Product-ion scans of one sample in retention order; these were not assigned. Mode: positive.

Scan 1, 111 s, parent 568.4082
w [0-4%]: 104.1080
m [4-15%]: 184.0729 492.3441
s [15-50%]: 568.4063
vs [50-100%]: 510.3549

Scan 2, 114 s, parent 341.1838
w [0-4%]: 59.0635 98.9764 152.0636 168.0558 212.1582 215.0265 228.0967 255.2023
m [4-15%]: 88.1145 91.0592 165.0706 167.0888 247.0555
s [15-50%]: 229.0437
vs [50-100%]: 341.1871

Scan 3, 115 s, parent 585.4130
w [0-4%]: 287.1655 305.1669 405.3715 473.2609 493.2814 496.4169 512.3383 512.3709 549.3144 550.4468 567.3872 567.4026
m [4-15%]: 510.3482 532.4392 550.4667 568.4601
s [15-50%]: 361.2313
vs [50-100%]: 585.4105

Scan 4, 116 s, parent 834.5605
w [0-4%]: 104.1077 409.3205 409.3495 426.3580 504.3330 504.3485 510.3542 511.3605 548.3146 554.3003 774.3287 774.3973
m [4-15%]: 451.2188 473.2653 554.3225
s [15-50%]: 532.3370
vs [50-100%]: 834.5521

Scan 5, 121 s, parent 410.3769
m [4-15%]: 57.0739 152.0801 163.0743 166.0927 177.0901 178.0935 179.1057 266.1855 280.2009 294.2143 308.2298 322.2462 374.3094
s [15-50%]: 59.0629 151.0755 165.0898 392.3213
vs [50-100%]: 410.3716

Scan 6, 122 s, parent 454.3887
w [0-4%]: 88.1124 151.0752 177.0894 265.1826 279.1955 293.2139 307.2251 321.2384 383.3329 401.3251
m [4-15%]: 165.0919 401.3441 413.2636 437.3581
s [15-50%]: 391.3551 409.3300 419.3509
vs [50-100%]: 454.3885

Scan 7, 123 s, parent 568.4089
w [0-4%]: 100.1138 104.1089 404.2924 447.2826 497.4214 508.2907 508.3436 515.4467 523.4287 551.4124 551.4694
m [4-15%]: 448.2830 492.3474 505.4313 533.4520
s [15-50%]: 184.0729 568.4037
vs [50-100%]: 510.3570

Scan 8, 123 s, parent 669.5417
w [0-4%]: 139.1238 184.0678 431.3109 485.3052 486.3262 549.2704 609.2612 609.4213 610.3167 631.4400 651.4377 652.3656
m [4-15%]: 59.0629 607.3874 609.3070 609.3413 633.4445
vs [50-100%]: 669.5379

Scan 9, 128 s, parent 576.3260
w [0-4%]: 88.1119 133.0650 235.1468 307.1177 319.1955 412.1712 456.1589 462.3678 558.4564 559.3596 559.3910 559.4205
m [4-15%]: 263.1262 397.2030 411.1812
s [15-50%]: 119.0856 531.2747
vs [50-100%]: 576.3317

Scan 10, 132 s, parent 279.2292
w [0-4%]: 81.0721 95.0860 158.0159 196.1065 219.1092 237.0580
m [4-15%]: 121.0266 173.0489 205.0845 219.0204
s [15-50%]: 158.9966 219.0560 219.0895 279.2299
vs [50-100%]: 98.9765 149.0232 159.0331 201.0463

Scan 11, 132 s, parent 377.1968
w [0-4%]: 196.9177 276.1068 294.1519 294.2015 294.2269 295.2289 313.2076 316.9832 319.2072 336.2167 359.2769
s [15-50%]: 256.9636 295.1931 317.1852
vs [50-100%]: 377.1979

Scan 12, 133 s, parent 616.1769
w [0-4%]: 337.2362 498.1440 598.1788 598.4360
m [4-15%]: 557.1605
vs [50-100%]: 616.1763

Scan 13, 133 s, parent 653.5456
w [0-4%]: 184.0736 185.0755 186.0771 396.2669 397.2847 535.4690 551.4292 593.3880 593.4877 612.3225 633.4304 635.4187 636.3807
m [4-15%]: 59.0629 295.1930 296.1983 552.4353
vs [50-100%]: 653.5431

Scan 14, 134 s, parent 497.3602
w [0-4%]: 184.0774 185.0770 199.1695 246.1655 274.1934 284.1848 437.1982 437.2176 437.2451 437.2624 441.2194 443.3648 443.3850 444.3612 479.3614 479.4248
s [15-50%]: 377.1979
vs [50-100%]: 497.3552

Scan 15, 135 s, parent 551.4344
w [0-4%]: 104.1065 185.0723 487.2691 491.1448 491.2986 491.3231 497.4347 506.3578 507.3619 516.4517 534.4222
m [4-15%]: 59.0636 184.0741 313.2177 468.2601 533.3779
vs [50-100%]: 295.1952 551.4363

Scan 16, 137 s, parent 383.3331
w [0-4%]: 100.1148 109.0995 281.2406 293.1039 301.2319 323.1973 324.1813 365.2943 366.3160
m [4-15%]: 59.0630 88.1161 185.1357 296.1952 299.1741 323.1694 325.2867
s [15-50%]: 301.2102
vs [50-100%]: 383.3328

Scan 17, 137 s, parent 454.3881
w [0-4%]: 88.1144 100.1105 135.1187 247.2105 256.1690 265.2169 311.2335 325.2361 383.3346 413.2363 419.3051
m [4-15%]: 85.0292 391.3541 401.3443 413.2660 419.3454 437.3575
vs [50-100%]: 454.3888

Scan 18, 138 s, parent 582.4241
w [0-4%]: 104.1075
m [4-15%]: 184.0735 506.3605 582.4249
vs [50-100%]: 524.3713

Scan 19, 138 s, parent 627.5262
w [0-4%]: 312.2539 527.3843 560.4931
m [4-15%]: 59.0622 184.0748 508.3617 511.2873 546.3550 565.3220 567.3085 592.4457 610.4624 610.4866
s [15-50%]: 104.1074 524.3745 525.3726 526.3780
vs [50-100%]: 627.5209

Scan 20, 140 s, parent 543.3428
w [0-4%]: 162.9457 240.0969 285.2644 323.2256 341.3098 447.2154 483.1971 503.2462 504.7782 506.2780 524.3683 525.4079 526.3757
m [4-15%]: 104.1079 459.2161 506.3584 513.8110
vs [50-100%]: 543.3439

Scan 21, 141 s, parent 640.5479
w [0-4%]: 277.2357 297.2416 315.2478 360.2185 375.3601 391.3566 405.3714 429.3836 435.3495 524.3672 525.3681 580.2842 605.5211
m [4-15%]: 279.2323 559.4668 595.4919
s [15-50%]: 577.4800
vs [50-100%]: 640.5485

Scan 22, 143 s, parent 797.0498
w [0-4%]: 104.1086 538.3861 627.4739
m [4-15%]: 184.0735 487.2794 506.3621 525.3785 547.3546
s [15-50%]: 797.0389
vs [50-100%]: 524.3704 546.3517

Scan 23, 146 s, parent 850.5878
w [0-4%]: 104.1076 667.4623 791.4475
m [4-15%]: 487.2791 568.3339
s [15-50%]: 465.2334
vs [50-100%]: 546.3531 850.5899

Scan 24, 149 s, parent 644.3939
w [0-4%]: 133.0853 321.2088 439.3370 465.2358 546.3440 557.4089 584.2628 584.3592 584.3895 585.3850 603.4673 606.2438 627.4792 642.3734
m [4-15%]: 459.2792
s [15-50%]: 461.3231 585.3179
vs [50-100%]: 644.3907

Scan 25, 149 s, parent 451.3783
m [4-15%]: 265.1873 321.2115 392.1996 433.3239
s [15-50%]: 59.0641 88.1143 175.1506 391.1803 391.2275 405.3701 415.3531
vs [50-100%]: 433.3705

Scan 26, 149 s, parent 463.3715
w [0-4%]: 165.0892 203.1073 205.1224 301.2103 326.0433 342.0180 362.2072 403.2634 405.3090 427.3278 428.3049 445.3573
m [4-15%]: 427.3574
vs [50-100%]: 403.2099 463.3740

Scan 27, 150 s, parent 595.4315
w [0-4%]: 279.2320 316.2018 375.3573 391.3543 403.3605 405.3716 417.3297 421.3688 435.3427 461.3551 523.4382 535.3225 541.4619 578.4871
m [4-15%]: 559.4720 560.4754
s [15-50%]: 577.4845
vs [50-100%]: 595.4312

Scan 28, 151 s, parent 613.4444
w [0-4%]: 376.3623 405.3715 418.3437 435.3504 524.4526
m [4-15%]: 297.2427 298.2439 315.2545 316.2605 392.3622 406.3741 436.3499 542.4656
s [15-50%]: 279.2331 280.2355 560.4753
vs [50-100%]: 578.4855 596.4973

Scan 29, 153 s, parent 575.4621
w [0-4%]: 277.2180 279.2285 291.2340 407.3321 417.3763 441.3773 443.3582 521.4376 543.4023
m [4-15%]: 389.3433 403.3576 425.3419 461.3636 475.3789 515.3447 539.4471
s [15-50%]: 557.4573
vs [50-100%]: 575.4669

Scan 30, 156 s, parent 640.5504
w [0-4%]: 263.2348 281.2482 315.2544 362.2341 375.3614 391.3623 405.3768 435.3470 587.4740 605.4019 605.4979 623.4958
m [4-15%]: 279.2320 297.2413 559.4684 577.4833 595.4934
vs [50-100%]: 640.5509

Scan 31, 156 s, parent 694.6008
w [0-4%]: 184.0730 407.2541 413.2585 565.2745 623.5029 633.4415 634.3877 636.4130 676.4252 676.4548 677.4894 677.5161
m [4-15%]: 100.1128 413.2726 677.4028
s [15-50%]: 634.4465
vs [50-100%]: 579.5347 694.5957

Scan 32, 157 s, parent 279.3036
w [0-4%]: 69.0728 81.0728 95.0865 196.1041 196.1423 219.0210
m [4-15%]: 97.1041 121.0277 173.0514 205.0879
s [15-50%]: 88.1136 201.0475 219.0560 219.0927
vs [50-100%]: 98.9770 149.0231 158.9971 159.0339

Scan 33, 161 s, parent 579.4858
w [0-4%]: 59.0638 59.0708 119.0864 173.1371 261.1483 263.2361 293.2473 389.3369 391.3642 421.3833 437.3584 515.4821 534.2977 534.4233
m [4-15%]: 525.4639 543.4730
s [15-50%]: 561.4834
vs [50-100%]: 579.4857

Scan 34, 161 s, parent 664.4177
w [0-4%]: 88.1135 88.1192 185.0723 563.3645 662.3022
s [15-50%]: 184.0728
vs [50-100%]: 664.4212

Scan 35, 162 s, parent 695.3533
w [0-4%]: 355.2274 361.2394 413.2597 635.3778
m [4-15%]: 59.0631 355.2089 573.3040 635.2006 635.2939 635.3341 635.4000 637.4106 657.4445 659.4014 677.4529
s [15-50%]: 580.5338 635.4498
vs [50-100%]: 695.3599

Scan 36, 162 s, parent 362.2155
w [0-4%]: 186.0865 187.0968 196.1164 212.1078 213.1090 217.1593 241.9809 260.1082 274.1626 292.1667 345.1672
m [4-15%]: 173.0869 246.1016 256.1659 278.1463 320.1738
s [15-50%]: 302.1588
vs [50-100%]: 362.2163

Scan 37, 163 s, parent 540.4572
w [0-4%]: 121.1049 147.1194 181.1209 251.1995
m [4-15%]: 161.1352 184.0729 207.1770 223.1693 237.1825 245.2297 375.3309 389.3408 459.4116
s [15-50%]: 469.3997 487.4147 540.4540
vs [50-100%]: 505.4255 523.4328

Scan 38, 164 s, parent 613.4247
w [0-4%]: 264.2545 278.2154 282.2515 298.2520 315.2509 316.2576 335.2151 392.3639 405.3715 577.4902
m [4-15%]: 279.2330 280.2339 297.2405 406.3765
s [15-50%]: 560.4780 578.4899 596.4947
vs [50-100%]: 613.4305

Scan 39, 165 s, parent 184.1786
w [0-4%]: 59.0623 59.0705
m [4-15%]: 100.0484 101.0093 125.1075 127.0918 142.0947 143.0350 143.0621
s [15-50%]: 83.0010 84.0843 124.0237 166.0852
vs [50-100%]: 101.1103 184.1799

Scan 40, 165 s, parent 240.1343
w [0-4%]: 106.0394 139.0633 153.1004 155.0934 156.0757 157.0939 180.9761 181.1294 198.0859 223.1705
m [4-15%]: 84.0851 149.0278 170.0807 195.1214 198.1311
s [15-50%]: 85.0419 127.0870
vs [50-100%]: 240.1360

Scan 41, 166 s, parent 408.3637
w [0-4%]: 59.0645 71.0858 89.0591 121.0350 151.8621 251.0500 321.2415
m [4-15%]: 88.1129 113.1309 195.1232 238.1533 279.1596 325.1822 391.3175
s [15-50%]: 167.0354 391.2842 391.3437
vs [50-100%]: 149.0238

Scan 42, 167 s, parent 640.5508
w [0-4%]: 263.2405 281.2442 317.2668 405.3714 580.2640 587.4274 587.4976 587.5098 605.5220 623.4791 623.5233
m [4-15%]: 297.2463 315.2511 559.4705 595.4954
s [15-50%]: 279.2333 577.4849
vs [50-100%]: 640.5463

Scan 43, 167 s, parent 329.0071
m [4-15%]: 88.1156 165.0358 242.1455 250.9836
s [15-50%]: 174.9902 176.9912 251.0031
vs [50-100%]: 98.9836 252.9971 329.0085

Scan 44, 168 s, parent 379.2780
w [0-4%]: 84.0813 176.1208 182.0980 213.0858 252.1757 253.1539 258.9449 258.9608 277.1979 294.2022 320.1820 337.1912 337.2207
m [4-15%]: 236.1415 296.1542 296.1903
s [15-50%]: 214.9531
vs [50-100%]: 379.2831

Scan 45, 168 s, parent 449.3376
w [0-4%]: 431.3656
m [4-15%]: 161.1321 267.1439 328.9377 348.1992 366.1814 391.1806 413.3364
vs [50-100%]: 59.0625 449.3325

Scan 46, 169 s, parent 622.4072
w [0-4%]: 279.2272 339.2476 340.2421 340.2599 341.2555 342.2464 439.3448 559.4730 562.3740 577.4642 577.4783
s [15-50%]: 184.0727
vs [50-100%]: 622.4044

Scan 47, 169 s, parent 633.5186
w [0-4%]: 353.1985 355.2174 498.1605 513.3444 570.3563 571.1776 575.4442 595.4195 615.4238
m [4-15%]: 616.1663
s [15-50%]: 59.0629
vs [50-100%]: 633.5176

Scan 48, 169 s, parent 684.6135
w [0-4%]: 88.0755 281.2450 368.1685 564.3891 594.4848 599.4326 599.4671 616.1788 624.3162 624.4114
m [4-15%]: 621.4442
s [15-50%]: 88.1139
vs [50-100%]: 684.6115

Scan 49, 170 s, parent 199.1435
w [0-4%]: 79.9534 87.0597 98.9866 113.9834 116.9457
m [4-15%]: 57.9371 98.0636 98.9579 98.9701 115.0530 129.1040 139.0872 140.0676 158.0150
s [15-50%]: 157.0961 157.9744
vs [50-100%]: 199.1425

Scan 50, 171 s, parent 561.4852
w [0-4%]: 59.0629 279.2338 293.2534 321.2891 419.3884 431.3771 501.3146 502.2791 525.4711 543.3501 559.7441
m [4-15%]: 319.2242 502.3217 543.3879 543.4735
vs [50-100%]: 561.4859

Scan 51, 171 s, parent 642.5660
w [0-4%]: 97.1026 165.1273 211.1736 245.2256 326.3115 361.2302 362.2368 522.3600 561.4752 565.4312 597.4968
m [4-15%]: 263.2359 299.2590 317.2692 579.5042 625.4870
s [15-50%]: 281.2467
vs [50-100%]: 642.5647

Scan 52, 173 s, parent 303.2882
m [4-15%]: 88.1151 268.2076
s [15-50%]: 59.0648 107.0669 138.9674 180.9792 220.9683
vs [50-100%]: 303.2882

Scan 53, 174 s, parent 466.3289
w [0-4%]: 155.0077 379.2277 385.3508 392.2909 403.3560 413.3362 413.3531 423.2881 431.0978 431.3524 449.3625 449.3856
m [4-15%]: 448.3183
s [15-50%]: 294.3162 312.3248
vs [50-100%]: 466.3260

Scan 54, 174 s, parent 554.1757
w [0-4%]: 73.0487 265.0226 315.0927 341.0196 429.0887 445.1171 503.1018
m [4-15%]: 207.0325 297.0819 519.1370 537.1509
s [15-50%]: 223.0641 266.9997 281.0522 554.1748
vs [50-100%]: 355.0697 371.1013

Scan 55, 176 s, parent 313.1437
w [0-4%]: 142.0886 208.9679 271.9417 296.1858
m [4-15%]: 65.0386 151.0793
s [15-50%]: 205.0862
vs [50-100%]: 91.0549 149.0233

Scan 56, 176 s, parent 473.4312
w [0-4%]: 88.0779 413.2657 413.2867
vs [50-100%]: 88.1133 473.4317

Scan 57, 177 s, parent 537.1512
w [0-4%]: 282.0539
m [4-15%]: 223.0644 355.0923 431.0284
s [15-50%]: 207.0289 266.9973 326.9657
vs [50-100%]: 281.0484 355.0663 371.0979

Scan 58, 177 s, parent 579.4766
w [0-4%]: 125.0957 307.2643 417.3662 525.4733
m [4-15%]: 135.1177 185.1189 194.1123 263.2398 279.2284 293.2443 519.4025 525.4521 543.4670
s [15-50%]: 59.0646 543.4874
vs [50-100%]: 561.4866

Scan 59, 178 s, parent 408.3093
m [4-15%]: 81.0197 94.0270 150.0878 164.1039 178.1195 192.1352 206.1511 220.1675 222.1835 248.1630 391.2854
s [15-50%]: 149.0229 266.1732 362.3018 406.2935
vs [50-100%]: 221.1745 250.1770 408.3087

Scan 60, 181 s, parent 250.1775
m [4-15%]: 95.0895 167.1335 167.1436 167.1536 208.1323
s [15-50%]: 59.0638 59.0674 84.0841 191.1443 208.1135 208.1443
vs [50-100%]: 124.0877 166.1358 208.1792

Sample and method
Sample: method: reversed-phase LC-MS, positive mode, QTOF; run type: pooled QC
Title: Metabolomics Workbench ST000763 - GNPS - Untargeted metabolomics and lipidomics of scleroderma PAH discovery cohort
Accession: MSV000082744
